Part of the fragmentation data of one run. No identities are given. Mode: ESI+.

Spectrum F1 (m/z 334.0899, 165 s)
77.0381  4.8
95.0495  14.6
105.0340  100.0
106.0386  10.7
132.0423  3.9
134.0584  3.3
155.0343  55.3
156.0394  5.1

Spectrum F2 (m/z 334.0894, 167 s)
79.0207  31.1
101.9496  63.8
105.0331  61.4
105.0443  57.7
115.0516  23.4
119.9597  37.3
134.9533  26.8
152.9650  83.4
155.0331  100.0
155.9831  23.2
165.0110  21.4
178.9077  39.5
182.9507  21.2
193.0126  25.0
196.9554  34.1
197.9738  25.6
239.0065  57.5
285.1148  20.9

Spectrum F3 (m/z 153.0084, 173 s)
72.9277  7.4
78.9945  39.5
88.9916  8.5
92.0035  5.6
97.0070  100.0
100.9468  8.4
101.0135  21.5
104.9956  16.8
106.9752  11.8
106.9939  8.9
108.9860  5.3
118.0203  10.9
138.9584  10.7
138.9995  14.6
140.0053  11.7
140.9795  23.0
141.0155  24.0
141.9887  10.8

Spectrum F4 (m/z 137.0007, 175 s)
69.9875  3.5
77.9875  21.3
78.9868  5.6
80.0140  5.8
86.0042  25.0
86.9635  5.4
86.9922  62.0
95.0088  100.0
95.9977  73.1
102.8634  3.0
102.9505  4.2
104.0138  28.7
116.0061  17.9
125.0094  7.3

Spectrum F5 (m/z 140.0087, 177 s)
78.9970  39.6
79.0208  13.0
80.0228  11.5
80.9909  11.3
81.0231  15.8
88.9924  52.6
96.9881  10.3
97.0091  78.5
99.0021  100.0
101.9932  36.6
110.0108  18.4
116.9710  14.1
117.0128  24.4
118.0201  10.9
118.9934  12.4
124.9664  11.7
127.0004  12.1
129.9496  12.7

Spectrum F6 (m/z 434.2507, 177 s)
123.0800  8.6
134.0615  11.0
166.0849  8.9
176.0715  12.2
190.0864  35.6
191.0936  18.8
204.1024  9.9
230.1144  13.0
246.1476  18.8
272.1666  8.5
288.1600  14.1
356.2264  12.2
374.2345  20.7
384.2204  33.7
402.2278  100.0
403.2344  20.9
416.2500  13.7
434.2565  66.0

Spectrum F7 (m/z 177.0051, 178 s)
76.9988  4.7
86.0018  21.8
86.9944  22.4
87.9931  4.8
91.0549  4.6
95.0093  100.0
96.0054  22.1
96.9984  8.1
104.0143  45.7
105.0107  4.7
108.9953  6.5
116.0059  21.7
117.0028  14.7
117.9988  8.9
125.0113  11.8
126.0076  6.3
146.0067  5.0
147.0048  8.7

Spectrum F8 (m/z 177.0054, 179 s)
77.9966  4.6
86.0026  28.0
86.9949  23.5
95.0086  100.0
95.0729  3.0
96.0055  22.9
97.0026  15.9
97.9945  3.0
104.0136  40.4
105.0122  5.7
108.9950  9.5
116.0050  20.9
117.0041  11.1
117.9993  10.9
125.0109  19.0
126.0097  11.8
146.0057  8.0
147.0048  9.3

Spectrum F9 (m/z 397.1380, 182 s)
79.0184  5.7
95.0458  7.6
105.0332  74.3
106.0342  6.4
114.0596  4.6
184.9336  5.1
190.0492  4.1
208.0239  6.2
212.0659  4.5
213.0596  3.9
217.1026  4.8
246.1277  4.0
296.0049  4.3
296.0558  100.0
297.0549  12.5
313.0760  8.8
314.0689  5.9
319.1523  37.0

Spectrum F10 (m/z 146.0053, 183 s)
72.9368  22.2
80.0109  14.9
86.0025  25.7
86.9931  23.5
88.9705  35.8
90.9481  27.2
95.0085  100.0
104.0147  84.4
108.9572  22.6
115.0551  13.5
116.9096  53.5
118.9050  20.5
118.9949  19.1
123.9907  13.0
124.9916  17.1
125.0163  41.0
134.9171  52.1
136.9111  20.4

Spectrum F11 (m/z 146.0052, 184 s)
70.9570  21.0
77.9873  26.5
86.0058  28.3
86.9956  22.2
88.9161  19.1
88.9679  30.1
90.9470  34.4
95.0067  100.0
95.9992  55.4
104.0142  23.7
106.9606  15.9
116.0026  17.6
116.0216  16.5
116.9093  23.7
117.9752  23.6
133.8834  16.3
134.9192  41.0
136.9238  13.7

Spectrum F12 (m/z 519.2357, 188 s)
130.0647  100.0
181.0864  13.9
183.0656  14.1
183.1042  16.8
185.0682  20.2
194.0962  15.2
196.1108  31.0
198.1270  39.7
208.1085  17.3
223.1246  25.1
224.1064  13.2
251.1181  14.2
264.0783  25.7
320.1418  14.4
373.1667  52.3
501.2299  40.5
502.2294  15.6
519.2422  17.9

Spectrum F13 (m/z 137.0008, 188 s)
77.9857  47.7
78.9809  8.7
79.0201  6.7
86.0019  36.9
86.9702  8.0
86.9917  79.9
94.8601  7.8
95.0083  100.0
95.9984  67.6
96.9993  22.3
99.0047  7.7
100.9827  6.9
102.9533  10.0
104.0136  83.5
109.9649  5.1
109.9872  11.6
116.0054  17.2
125.0099  12.8

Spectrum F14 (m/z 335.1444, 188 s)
81.0684  35.2
95.0853  15.8
101.9499  37.2
119.9616  43.8
123.0804  19.8
137.9697  17.5
152.9681  7.4
153.0527  71.7
155.1056  9.6
155.9834  10.6
178.9093  9.6
179.9646  14.6
197.9724  36.7
205.0797  18.8
215.9838  37.4
256.9235  8.7
275.9909  15.5
335.1481  100.0

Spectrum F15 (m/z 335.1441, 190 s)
81.0685  37.7
95.0846  17.2
101.9493  72.8
119.9590  37.1
137.9698  57.4
153.0513  23.7
155.1038  21.7
155.9816  22.8
178.9061  21.4
178.9332  14.9
179.9634  37.6
196.9203  20.9
197.9770  97.2
205.0798  16.3
215.9844  100.0
257.9902  15.1
275.9813  14.9
335.1454  62.5

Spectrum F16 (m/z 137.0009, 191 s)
76.9988  7.6
77.9868  14.3
78.9872  4.4
86.0020  11.4
86.9932  68.0
91.0009  3.1
95.0086  100.0
95.9987  97.2
97.0035  3.3
104.0138  38.5
106.9994  4.0
116.0064  12.5
120.9659  3.6
125.0106  13.3
126.0075  3.2

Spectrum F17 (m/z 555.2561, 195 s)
130.0653  27.3
139.0488  29.0
158.0603  26.5
158.0963  29.7
170.0940  27.6
181.0875  29.1
185.0718  28.7
196.1131  54.6
198.1273  22.0
200.1074  100.0
210.0917  35.3
214.1234  46.0
228.0955  28.3
481.1909  52.1
499.1947  57.6
519.2387  32.8
537.2516  73.3
538.2565  23.6

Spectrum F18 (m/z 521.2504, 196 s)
158.0590  22.3
169.0785  35.1
185.0680  28.4
193.0862  27.6
194.0960  29.0
200.1072  79.3
208.1113  100.0
213.0663  37.8
214.1230  32.5
223.1212  97.1
225.1353  20.8
241.1348  26.7
251.1122  37.5
269.1300  23.7
320.1380  26.1
437.1978  26.8
453.2002  24.7
493.2595  57.8

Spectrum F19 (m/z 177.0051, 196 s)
76.9997  6.8
77.9898  6.4
86.0021  16.7
86.9939  12.0
87.9927  5.9
95.0087  100.0
96.0048  21.0
97.0045  8.2
104.0139  59.2
105.0111  10.9
108.9928  4.3
116.0057  27.5
117.0042  14.2
117.9980  7.5
125.0106  10.5
126.0078  9.2
146.0067  5.4
147.0039  10.5

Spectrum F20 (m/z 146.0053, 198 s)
71.9312  32.8
86.0035  30.6
86.9905  84.7
89.9725  31.5
90.9458  28.4
95.0092  59.7
95.9958  84.2
99.9616  28.1
106.9063  30.6
106.9757  40.1
108.9554  32.3
116.9109  30.8
116.9791  76.9
125.0090  51.4
125.9835  31.6
134.9176  100.0
138.9258  17.3
138.9489  21.1

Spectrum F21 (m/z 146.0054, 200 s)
71.9308  17.4
72.9339  15.9
78.9876  14.0
86.9928  39.5
88.9050  16.1
88.9674  21.5
90.9468  26.3
95.0117  100.0
96.0002  38.1
100.9351  14.5
104.0133  32.2
108.9583  16.8
113.0228  24.5
116.8931  14.9
116.9797  21.6
118.9762  18.0
134.9194  64.7
134.9626  13.4

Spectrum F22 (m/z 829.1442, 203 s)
239.0100  6.0
241.0068  5.0
259.0186  3.9
260.9925  100.0
261.9967  8.4
262.9902  15.4
279.0013  5.2
404.0922  3.4
406.0884  4.0
426.0727  92.8
427.0757  13.2
428.0714  14.4

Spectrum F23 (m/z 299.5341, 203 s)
79.0192  54.6
108.9610  17.1
134.9821  15.8
156.9886  37.6
157.9906  17.2
161.0016  25.8
165.9996  100.0
193.0040  26.1
196.0037  33.7
198.0926  16.5
209.0279  26.3
231.0164  17.5
239.0132  17.1
240.9958  19.4
259.0030  18.3
268.9950  17.4
284.0192  21.0
287.0005  37.4

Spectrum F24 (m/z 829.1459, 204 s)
239.0111  9.0
241.0091  8.4
257.0191  6.5
259.0175  3.9
260.9926  100.0
261.9955  9.0
262.9900  15.5
279.0028  6.5
404.0906  3.9
406.0876  5.2
426.0727  84.2
427.0758  13.1
428.0714  12.7

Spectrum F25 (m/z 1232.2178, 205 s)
239.0110  37.8
241.0077  23.1
257.0210  25.3
259.0185  14.5
260.9931  85.2
261.9962  9.3
262.9908  16.2
358.0841  18.8
360.0806  7.5
404.0906  30.1
405.0942  12.0
406.0880  25.0
407.0926  6.6
426.0724  100.0
427.0762  15.1
428.0714  16.9
550.9874  6.0
847.1200  6.0

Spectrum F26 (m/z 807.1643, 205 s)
120.0809  4.7
193.0039  3.3
221.0003  8.8
239.0101  100.0
240.0126  11.0
241.0076  18.0
257.0210  57.8
258.0251  6.0
259.0186  12.8
341.0569  4.7
358.0854  23.1
359.0890  4.8
386.0826  3.9
404.0904  49.4
405.0938  9.3
406.0875  7.6

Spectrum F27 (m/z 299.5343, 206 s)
74.9324  17.7
80.1100  15.5
81.0675  14.3
85.0618  13.5
105.0346  100.0
123.1157  13.3
131.0433  12.7
152.0030  20.6
159.0835  14.5
165.9997  22.7
175.0024  24.2
193.0043  44.5
211.0029  18.2
220.9991  13.4
223.0177  15.5
226.0149  14.9
261.0009  22.1
268.9918  19.2

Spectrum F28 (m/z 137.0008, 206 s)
70.9457  4.8
76.9990  6.2
77.9865  12.3
78.0103  3.0
86.0027  8.8
86.9928  59.1
87.9300  4.5
95.0088  100.0
95.9990  57.4
97.0033  6.7
104.0143  44.2
105.0045  3.2
109.9862  3.2
125.0110  10.7

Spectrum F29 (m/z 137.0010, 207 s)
76.9981  11.3
77.9885  29.5
78.0102  7.0
79.0186  3.8
85.9913  5.4
86.0033  7.0
86.9915  67.7
87.9937  5.6
95.0089  100.0
95.9986  57.8
96.9978  11.1
102.9516  5.5
104.0153  33.4
107.0014  4.9
108.0135  4.6
116.0048  27.7
117.0004  5.3
125.0111  6.9

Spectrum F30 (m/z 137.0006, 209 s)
74.0102  4.8
76.9996  12.1
77.9869  20.7
78.0128  5.2
78.9945  4.9
85.9716  6.2
86.0008  23.1
86.9924  100.0
90.0038  6.9
95.0086  95.3
95.9981  78.6
97.0002  14.3
97.9030  5.1
104.0139  39.9
108.0099  5.1
116.0069  22.7
117.9967  4.6
125.0103  20.8

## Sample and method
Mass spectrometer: Maxis II HD Bruker q-TOF
Preparation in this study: Pooled natural product standards from 96-well plates; single LC method for both polarities; Maxis II HD Bruker q-TOF, positive ESI, data-dependent MS/MS.
Sample: run type: standard
Data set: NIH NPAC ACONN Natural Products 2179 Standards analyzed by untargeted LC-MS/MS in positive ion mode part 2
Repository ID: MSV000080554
